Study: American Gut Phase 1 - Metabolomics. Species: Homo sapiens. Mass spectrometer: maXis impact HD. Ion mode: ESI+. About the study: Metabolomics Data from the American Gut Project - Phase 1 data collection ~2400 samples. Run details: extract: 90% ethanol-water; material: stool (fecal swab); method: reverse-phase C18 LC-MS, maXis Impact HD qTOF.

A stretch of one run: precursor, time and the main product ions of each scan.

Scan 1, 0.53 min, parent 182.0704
136.073: 999 | 165.053: 724 | 123.044: 331 | 141.957: 231 | 119.047: 154 | 113.962: 86 | 159.962: 81 | 147.044: 57 | 97.964: 54 | 84.082: 48 | 110.066: 47 | 118.062: 45 | 137.070: 41 | 111.968: 35 | 123.091: 34 | 164.058: 34 | 122.067: 33 | 129.975: 33

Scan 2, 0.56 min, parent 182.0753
136.074: 999 | 165.052: 816 | 123.042: 704 | 119.048: 372 | 147.042: 146 | 113.962: 136 | 163.938: 129 | 159.966: 96 | 95.047: 86 | 137.073: 76 | 97.965: 73 | 180.034: 66 | 140.960: 55 | 135.065: 53 | 115.977: 50 | 155.155: 38 | 120.051: 36 | 166.059: 30

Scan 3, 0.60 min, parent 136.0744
136.074: 999 | 91.051: 171 | 119.049: 153 | 94.040: 96 | 97.005: 87 | 110.070: 81 | 107.048: 66 | 116.926: 51

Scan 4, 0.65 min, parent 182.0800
165.053: 999 | 136.074: 804 | 182.079: 544 | 123.041: 161 | 119.047: 117 | 166.055: 84 | 159.967: 77 | 97.967: 71 | 147.045: 57 | 141.955: 48 | 113.960: 32 | 137.079: 29 | 177.976: 26 | 113.979: 22 | 115.975: 20

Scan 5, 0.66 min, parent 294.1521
276.143: 999 | 230.134: 307 | 277.144: 131 | 294.148: 119 | 212.128: 109 | 144.105: 94 | 165.055: 90 | 126.056: 85 | 210.119: 80 | 243.062: 80 | 139.057: 75 | 143.058: 75 | 161.022: 73 | 277.100: 73 | 118.085: 70 | 128.106: 68 | 267.994: 68 | 135.109: 65

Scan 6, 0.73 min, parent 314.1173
296.108: 999 | 278.101: 256 | 250.104: 250 | 297.110: 119 | 165.054: 107 | 123.042: 105 | 85.029: 77 | 148.074: 62 | 180.913: 62 | 167.092: 58 | 286.134: 56 | 182.081: 51 | 285.175: 51 | 297.062: 51 | 199.107: 49 | 277.210: 47 | 114.057: 45 | 296.340: 45

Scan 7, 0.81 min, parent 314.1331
296.110: 999 | 250.103: 316 | 131.056: 152 | 107.046: 137 | 237.031: 134 | 284.037: 131 | 182.078: 109 | 126.055: 103 | 187.003: 100 | 119.047: 94 | 202.085: 94 | 253.206: 94 | 136.073: 91 | 198.001: 91 | 268.116: 88 | 169.101: 85 | 297.119: 85 | 216.079: 82

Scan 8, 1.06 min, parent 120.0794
120.079: 999 | 96.996: 124 | 78.985: 55 | 103.052: 49

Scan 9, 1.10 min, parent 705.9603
644.014: 999 | 645.021: 232 | 360.697: 142 | 602.019: 135 | 115.036: 97 | 252.988: 97 | 86.093: 94 | 167.049: 94 | 256.920: 90 | 334.786: 90 | 542.180: 83 | 376.912: 76 | 125.027: 73 | 334.947: 69 | 617.974: 69 | 316.950: 66 | 465.793: 66 | 352.023: 62

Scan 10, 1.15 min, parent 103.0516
103.052: 999 | 84.954: 54

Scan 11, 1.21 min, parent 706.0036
644.012: 999 | 602.020: 399 | 705.995: 325 | 645.020: 111 | 640.997: 108 | 480.119: 99 | 336.070: 93 | 315.041: 87 | 661.121: 87 | 83.060: 80 | 228.964: 80 | 311.947: 80 | 350.944: 80 | 268.983: 74 | 653.879: 74 | 270.085: 71 | 499.993: 71 | 581.997: 68

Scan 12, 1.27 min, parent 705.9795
644.015: 999 | 705.983: 449 | 602.022: 173 | 645.012: 118 | 331.009: 104 | 420.786: 100 | 447.536: 83 | 347.887: 80 | 564.455: 80 | 244.928: 76 | 645.068: 76 | 249.926: 73 | 425.867: 73 | 443.987: 69 | 431.799: 66 | 603.029: 66 | 609.806: 66 | 490.004: 62

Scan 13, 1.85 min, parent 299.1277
280.116: 999 | 234.110: 238 | 262.108: 201 | 281.119: 111 | 144.079: 87 | 235.113: 67 | 120.078: 62 | 132.077: 57 | 263.115: 55 | 131.057: 54 | 282.122: 39 | 252.129: 37 | 130.062: 36 | 117.067: 29 | 177.106: 29 | 258.068: 25 | 87.032: 24 | 134.099: 23

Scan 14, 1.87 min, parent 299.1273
280.118: 999 | 234.112: 525 | 281.120: 186 | 262.108: 180 | 120.078: 154 | 131.055: 119 | 132.077: 92 | 166.089: 80 | 87.028: 54 | 263.110: 53 | 162.090: 50 | 235.117: 50 | 144.078: 48 | 252.121: 48 | 174.086: 46 | 208.941: 40 | 178.082: 38 | 119.071: 37

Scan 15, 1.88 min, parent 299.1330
280.115: 999 | 234.112: 447 | 262.104: 204 | 281.124: 168 | 132.078: 107 | 131.058: 94 | 120.081: 88 | 216.102: 67 | 263.109: 50 | 166.083: 48 | 162.082: 43 | 282.129: 39 | 144.082: 34 | 208.101: 34 | 252.120: 34 | 131.040: 31 | 192.249: 31 | 253.032: 31

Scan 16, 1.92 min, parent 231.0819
231.082: 999 | 132.099: 169 | 170.086: 103 | 188.959: 93 | 165.951: 83 | 102.052: 79 | 108.042: 79 | 213.920: 65 | 117.058: 55

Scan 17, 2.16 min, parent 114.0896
114.090: 999 | 97.066: 52 | 108.957: 34 | 100.941: 31

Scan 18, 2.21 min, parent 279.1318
136.074: 999 | 116.069: 740 | 279.132: 502 | 263.095: 122 | 189.049: 119 | 277.122: 119 | 205.098: 104 | 100.077: 98 | 198.088: 95 | 262.089: 95 | 137.080: 89 | 133.992: 86 | 120.076: 83 | 277.153: 83 | 128.059: 80 | 229.133: 80 | 119.048: 77 | 256.963: 77

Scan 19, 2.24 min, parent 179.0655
119.046: 999 | 179.068: 388 | 137.052: 320 | 121.067: 310 | 156.176: 310 | 144.026: 291 | 84.960: 242 | 92.056: 223 | 91.054: 184 | 118.956: 175

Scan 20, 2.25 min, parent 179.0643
119.047: 999 | 91.037: 174 | 138.943: 157 | 131.004: 152

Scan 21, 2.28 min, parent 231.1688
86.095: 999 | 231.168: 621 | 87.100: 107 | 117.075: 61 | 185.167: 50 | 118.083: 44 | 161.045: 30 | 191.022: 29 | 207.968: 27 | 116.077: 26 | 119.090: 26 | 160.016: 26 | 212.090: 25 | 123.072: 23 | 181.065: 23

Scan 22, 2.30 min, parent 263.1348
261.129: 999 | 263.132: 238 | 139.024: 20

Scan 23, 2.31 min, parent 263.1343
261.128: 999 | 263.132: 266 | 245.090: 21

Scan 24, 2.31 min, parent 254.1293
239.149: 999 | 133.084: 239 | 89.058: 218 | 103.037: 150 | 207.119: 63 | 131.066: 58 | 235.117: 58 | 177.111: 55 | 164.068: 50 | 191.080: 50 | 120.081: 42 | 107.070: 37 | 147.059: 37 | 116.068: 31 | 151.095: 30 | 87.039: 27 | 209.090: 27 | 121.088: 25

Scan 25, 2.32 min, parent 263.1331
261.129: 999 | 263.134: 226 | 132.076: 32 | 221.009: 32 | 120.073: 31 | 261.042: 29 | 227.136: 26 | 238.877: 26 | 121.076: 22 | 214.114: 22 | 97.034: 21

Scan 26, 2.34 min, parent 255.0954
239.147: 999 | 255.098: 278 | 191.079: 215 | 89.058: 184 | 133.084: 183 | 120.079: 155 | 164.067: 120 | 240.154: 84 | 195.123: 79 | 147.090: 73 | 148.075: 68 | 183.109: 66 | 177.111: 64 | 131.069: 53 | 209.091: 51 | 187.094: 38 | 213.931: 35 | 168.925: 30

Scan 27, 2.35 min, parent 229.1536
116.069: 999 | 229.151: 907 | 86.095: 314 | 204.964: 69 | 141.101: 63 | 145.928: 60 | 177.125: 52 | 211.108: 52 | 185.159: 47 | 189.082: 47 | 129.098: 45 | 87.096: 43 | 113.029: 42 | 211.068: 40 | 85.084: 37 | 141.066: 32 | 149.062: 32 | 154.054: 32

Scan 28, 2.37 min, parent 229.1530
116.068: 999 | 229.157: 611 | 86.095: 526 | 149.049: 137 | 210.895: 124 | 117.074: 98 | 167.058: 98 | 211.121: 95 | 139.064: 91 | 212.755: 91 | 136.925: 72 | 124.074: 69 | 186.920: 69 | 215.079: 69 | 137.961: 62 | 114.971: 59 | 135.942: 59 | 163.943: 59

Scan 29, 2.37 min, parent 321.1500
321.148: 999 | 303.142: 932 | 304.139: 126 | 319.134: 81 | 216.053: 71 | 304.175: 65 | 276.952: 50 | 305.154: 47 | 260.141: 45 | 114.060: 42 | 144.079: 40 | 254.982: 37 | 154.063: 36 | 166.979: 36 | 303.968: 36 | 120.077: 34 | 278.148: 34 | 188.102: 33

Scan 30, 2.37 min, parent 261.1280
261.129: 999 | 259.115: 103 | 142.129: 82 | 174.988: 71 | 245.105: 71 | 129.053: 67 | 240.777: 65 | 144.071: 58 | 204.083: 58 | 166.975: 56 | 214.919: 54 | 259.071: 42 | 120.079: 40 | 156.079: 40 | 187.029: 40 | 229.042: 40 | 127.053: 38 | 225.941: 36

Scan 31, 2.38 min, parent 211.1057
211.105: 999 | 122.022: 198 | 193.119: 134 | 150.088: 109 | 139.126: 107 | 122.094: 105 | 167.114: 105 | 162.055: 82 | 103.036: 62 | 178.106: 62 | 86.092: 60 | 125.102: 60 | 139.043: 60 | 140.930: 60 | 169.069: 60 | 123.011: 49 | 193.040: 49 | 148.073: 47

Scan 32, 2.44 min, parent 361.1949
200.126: 999 | 343.185: 584 | 325.177: 260 | 116.069: 182 | 199.176: 180 | 182.119: 137 | 167.124: 130 | 218.136: 125 | 307.165: 123 | 86.094: 103 | 229.157: 98 | 156.067: 87 | 344.193: 87 | 158.121: 82 | 264.764: 80 | 348.317: 80 | 156.106: 78 | 185.078: 73

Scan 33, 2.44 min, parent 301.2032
283.173: 999 | 133.084: 300 | 89.058: 253 | 177.110: 155 | 284.178: 152 | 285.181: 29 | 239.151: 22

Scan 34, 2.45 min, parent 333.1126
333.110: 999 | 263.052: 133 | 275.102: 109 | 191.119: 90 | 211.024: 84 | 227.196: 84 | 282.031: 81 | 319.375: 81 | 234.100: 79 | 174.018: 71 | 331.193: 71 | 251.098: 68 | 287.052: 68 | 185.106: 65 | 264.009: 62 | 141.001: 60 | 170.041: 60 | 248.991: 60

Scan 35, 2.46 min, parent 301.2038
283.174: 999 | 133.084: 263 | 89.058: 234 | 284.177: 119 | 177.111: 118 | 195.121: 25

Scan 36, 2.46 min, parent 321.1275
319.135: 999 | 321.130: 115 | 261.129: 61

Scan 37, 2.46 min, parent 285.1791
89.059: 999 | 133.085: 724 | 283.172: 374 | 134.088: 331 | 90.060: 205 | 177.111: 179 | 285.179: 80 | 195.120: 71 | 196.122: 46 | 239.144: 40 | 154.865: 38 | 240.149: 35 | 176.115: 33 | 135.088: 31 | 87.042: 28 | 261.081: 26 | 108.068: 24 | 174.145: 24

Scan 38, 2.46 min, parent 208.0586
162.055: 999 | 190.051: 186 | 150.066: 129 | 163.056: 92 | 148.039: 67 | 179.088: 64 | 181.030: 60 | 199.131: 57 | 162.003: 50 | 193.053: 50 | 156.975: 48 | 148.082: 41 | 208.056: 41 | 125.986: 39 | 191.041: 39 | 131.089: 37 | 140.997: 35 | 116.047: 32

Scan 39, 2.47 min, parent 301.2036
283.173: 999 | 89.058: 215 | 133.084: 210 | 284.177: 133 | 177.109: 111 | 239.146: 27 | 195.120: 24 | 221.135: 24

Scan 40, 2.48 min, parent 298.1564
283.173: 999 | 89.058: 428 | 133.085: 408 | 103.037: 329 | 177.110: 203 | 251.146: 72 | 134.085: 38 | 191.090: 33 | 131.065: 28 | 239.144: 27 | 163.094: 24 | 87.045: 23 | 165.106: 22 | 269.168: 22 | 109.101: 20

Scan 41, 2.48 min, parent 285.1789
89.058: 999 | 133.084: 937 | 283.177: 317 | 134.088: 289 | 177.108: 215 | 195.120: 159 | 87.042: 122 | 178.114: 112 | 207.135: 100 | 86.094: 86 | 132.076: 80 | 267.175: 76 | 176.942: 60 | 257.105: 58 | 249.108: 56 | 111.044: 54 | 135.088: 50 | 165.016: 50

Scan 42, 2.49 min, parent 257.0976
257.098: 999 | 196.089: 107 | 103.080: 59 | 135.116: 54 | 204.133: 54 | 188.040: 51 | 136.072: 47 | 138.076: 42 | 158.926: 42 | 172.020: 37 | 197.127: 37 | 180.018: 36 | 170.055: 33 | 140.064: 28 | 253.051: 28

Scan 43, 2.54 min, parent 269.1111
205.095: 999 | 269.111: 913 | 178.084: 705 | 223.103: 337 | 134.094: 328 | 197.126: 312 | 161.105: 221 | 206.099: 188 | 160.074: 159 | 179.085: 111 | 250.150: 105 | 133.083: 92 | 226.126: 86 | 80.045: 83 | 89.058: 83 | 225.129: 76 | 198.132: 74 | 251.094: 61

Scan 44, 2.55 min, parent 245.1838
86.095: 999 | 245.185: 325 | 150.120: 107 | 204.151: 97 | 175.054: 81 | 232.127: 79 | 241.884: 76 | 142.068: 74 | 216.154: 74 | 203.045: 71 | 189.043: 66 | 225.123: 66 | 228.124: 66 | 171.101: 64 | 183.171: 64 | 216.128: 64 | 131.948: 61 | 182.115: 61

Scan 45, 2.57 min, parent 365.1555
365.158: 999 | 363.161: 754 | 187.061: 25 | 182.088: 22 | 305.157: 21 | 146.054: 20 | 207.057: 20 | 263.085: 20 | 91.054: 18 | 156.130: 18 | 332.896: 18 | 317.678: 17 | 232.138: 15

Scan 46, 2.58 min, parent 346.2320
327.200: 999 | 89.058: 405 | 133.084: 359 | 328.203: 262 | 177.110: 161 | 221.137: 60 | 329.206: 43 | 283.175: 42 | 344.227: 40 | 134.088: 36 | 239.148: 36 | 178.113: 32 | 90.063: 22

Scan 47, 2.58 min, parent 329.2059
133.084: 999 | 89.058: 928 | 327.200: 923 | 177.111: 418 | 283.176: 84 | 134.087: 81 | 90.061: 74 | 239.147: 70 | 178.114: 52 | 221.137: 42 | 329.202: 39 | 195.121: 30 | 87.042: 21

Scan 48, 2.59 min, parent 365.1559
363.160: 999 | 365.157: 249 | 305.157: 69

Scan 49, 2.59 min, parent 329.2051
89.058: 999 | 133.084: 906 | 327.200: 892 | 177.111: 458 | 134.087: 114 | 239.147: 77 | 221.137: 64 | 90.062: 62 | 283.173: 62 | 178.113: 46 | 329.206: 42 | 107.067: 29 | 87.043: 25

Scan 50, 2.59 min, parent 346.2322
327.200: 999 | 89.058: 484 | 133.084: 388 | 328.204: 283 | 177.110: 167 | 344.225: 68 | 134.088: 42 | 283.173: 39 | 221.136: 37 | 239.146: 34 | 329.207: 31 | 222.141: 28 | 178.114: 24

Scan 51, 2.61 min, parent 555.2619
555.263: 999 | 393.208: 178 | 553.192: 158 | 130.091: 39 | 230.115: 36 | 226.094: 35 | 114.068: 32 | 203.034: 31 | 539.236: 31 | 316.079: 30 | 347.824: 29 | 394.207: 29 | 473.229: 29 | 86.095: 28 | 306.026: 28 | 385.122: 28 | 430.523: 27 | 432.077: 27

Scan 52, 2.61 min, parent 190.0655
190.066: 999 | 139.055: 218 | 161.061: 133 | 126.030: 126 | 114.968: 119 | 168.050: 109 | 118.997: 89 | 126.981: 82 | 147.036: 75 | 148.052: 72 | 155.047: 68 | 149.949: 61

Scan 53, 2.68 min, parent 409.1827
409.182: 999 | 407.186: 778 | 275.107: 27 | 325.130: 20 | 363.159: 19 | 261.147: 19 | 274.989: 18 | 174.945: 17 | 365.162: 17 | 162.022: 17 | 319.134: 16 | 256.129: 16

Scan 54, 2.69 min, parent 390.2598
371.226: 999 | 89.058: 371 | 133.084: 334 | 372.231: 211 | 177.110: 190 | 388.254: 153 | 221.135: 41 | 373.232: 35 | 327.201: 33 | 134.087: 27 | 265.164: 26 | 283.176: 23

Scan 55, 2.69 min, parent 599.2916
599.288: 999 | 437.231: 181 | 438.234: 46 | 597.207: 36 | 309.149: 32 | 214.085: 31 | 537.140: 29 | 231.117: 28 | 316.091: 28 | 318.172: 28 | 597.131: 28 | 198.017: 26 | 238.129: 26 | 140.037: 25 | 407.132: 25 | 133.063: 24 | 467.145: 23 | 168.087: 22

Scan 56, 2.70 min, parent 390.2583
371.227: 999 | 133.084: 339 | 89.058: 318 | 372.230: 209 | 177.110: 187 | 388.253: 162 | 221.135: 41 | 373.231: 38 | 327.198: 31 | 283.174: 30 | 178.114: 23 | 134.087: 22 | 265.164: 20

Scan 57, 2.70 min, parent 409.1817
407.188: 999 | 409.184: 365 | 349.180: 61

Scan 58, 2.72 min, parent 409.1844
407.188: 999 | 409.184: 124 | 349.182: 93 | 350.186: 24 | 407.138: 22

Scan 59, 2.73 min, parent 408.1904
408.192: 999 | 349.181: 590 | 350.192: 77 | 247.136: 34 | 198.126: 33 | 110.068: 28 | 353.849: 28 | 406.184: 25 | 146.056: 23 | 235.115: 23 | 120.076: 21

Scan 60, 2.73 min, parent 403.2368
385.206: 999 | 386.207: 406 | 89.058: 349 | 103.037: 327 | 133.085: 278 | 339.194: 162 | 177.108: 134 | 147.064: 105 | 191.084: 93 | 235.111: 90 | 175.095: 82 | 131.074: 58 | 87.041: 51 | 367.206: 49 | 132.069: 47 | 280.141: 45 | 349.173: 44 | 279.146: 43
